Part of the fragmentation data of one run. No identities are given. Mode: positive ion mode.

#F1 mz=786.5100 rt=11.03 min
Product m/z: 103.9231 147.0698 184.0729 311.2933 330.2442 354.8601 389.2620 453.5002 486.2679 700.9266
I(rel): 40 32 999 83 32 34 38 35 64 76

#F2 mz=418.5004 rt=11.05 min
Product m/z: 120.0804 180.1015 357.4385 358.4442 376.4547 377.4580
I(rel): 37 42 62 999 398 100

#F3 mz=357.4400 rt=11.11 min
Product m/z: 356.4321 357.1467 357.2871 357.3301 357.3491 357.4382
I(rel): 128 132 6 6 6 999

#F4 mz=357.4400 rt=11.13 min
Product m/z: 123.0666 209.1469 225.1472 265.2945 269.1167 283.2955 293.3128 297.2506 299.0183 311.3282 315.3295 321.2878 339.2268 340.1747
I(rel): 135 219 149 169 355 355 130 288 200 258 155 221 999 194

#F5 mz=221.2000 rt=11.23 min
Product m/z: 133.0547 151.0404 159.1034 161.0408 162.8016 165.0626 175.1448 177.0634 179.1344 189.0988 193.1190 194.0880 203.0739 204.0927
I(rel): 84 141 78 354 181 90 198 88 199 95 148 61 999 102

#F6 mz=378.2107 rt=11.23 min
Product m/z: 97.0643 99.0434 113.0593 114.0645 142.0990 166.0002 174.7997 192.0521 239.2653 291.1108 312.0259 348.0981 360.1861 360.2532
I(rel): 778 999 921 503 411 365 484 506 440 408 436 390 560 528

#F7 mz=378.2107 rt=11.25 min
Product m/z: 97.0841 99.1018 113.0779 115.0447 123.0437 141.0562 156.9973 247.9939 290.2187 318.2861 319.2433 343.2813 360.2726 361.3240
I(rel): 121 250 188 314 169 129 286 134 152 143 118 259 999 636

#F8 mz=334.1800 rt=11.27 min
Product m/z: 97.0554 101.0407 109.0619 113.0440 115.1031 149.0266 157.0882 167.1048 169.0983 170.9981 257.1750 299.1817 316.1639 317.1710
I(rel): 291 246 220 205 167 211 145 143 190 298 135 167 408 999

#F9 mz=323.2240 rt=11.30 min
Product m/z: 123.0542 168.1942 182.1734 193.1387 209.0441 223.1607 235.1387 263.1957 265.1461 277.1699 281.1247 287.1313 304.2987 305.2330
I(rel): 148 136 90 82 99 152 143 312 109 157 90 116 100 999

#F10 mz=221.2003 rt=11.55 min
Product m/z: 123.0574 125.0430 133.0918 135.0615 161.1037 163.0667 164.1730 165.0384 175.1681 177.0548 179.1120 179.8156 193.1265 203.0787
I(rel): 56 64 53 53 359 236 39 125 242 112 133 43 81 999

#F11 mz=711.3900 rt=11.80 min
Product m/z: 385.1746 505.2861 581.3546 625.3370 626.4319 637.4448 651.1561 652.2468 653.3204 667.5853 679.4095 693.4446 694.3882
I(rel): 32 30 38 30 48 44 116 38 999 35 37 118 46

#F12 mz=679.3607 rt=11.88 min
Product m/z: 500.6099 547.3908 549.4271 594.4095 595.3295 617.4078 619.3766 621.2759 622.5954 643.5545 645.6027 661.4236 662.5863 663.5563
I(rel): 126 76 160 119 49 59 247 999 51 59 56 283 636 68

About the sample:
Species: Homo sapiens
Mass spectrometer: LTQ Velos ETD
Preparation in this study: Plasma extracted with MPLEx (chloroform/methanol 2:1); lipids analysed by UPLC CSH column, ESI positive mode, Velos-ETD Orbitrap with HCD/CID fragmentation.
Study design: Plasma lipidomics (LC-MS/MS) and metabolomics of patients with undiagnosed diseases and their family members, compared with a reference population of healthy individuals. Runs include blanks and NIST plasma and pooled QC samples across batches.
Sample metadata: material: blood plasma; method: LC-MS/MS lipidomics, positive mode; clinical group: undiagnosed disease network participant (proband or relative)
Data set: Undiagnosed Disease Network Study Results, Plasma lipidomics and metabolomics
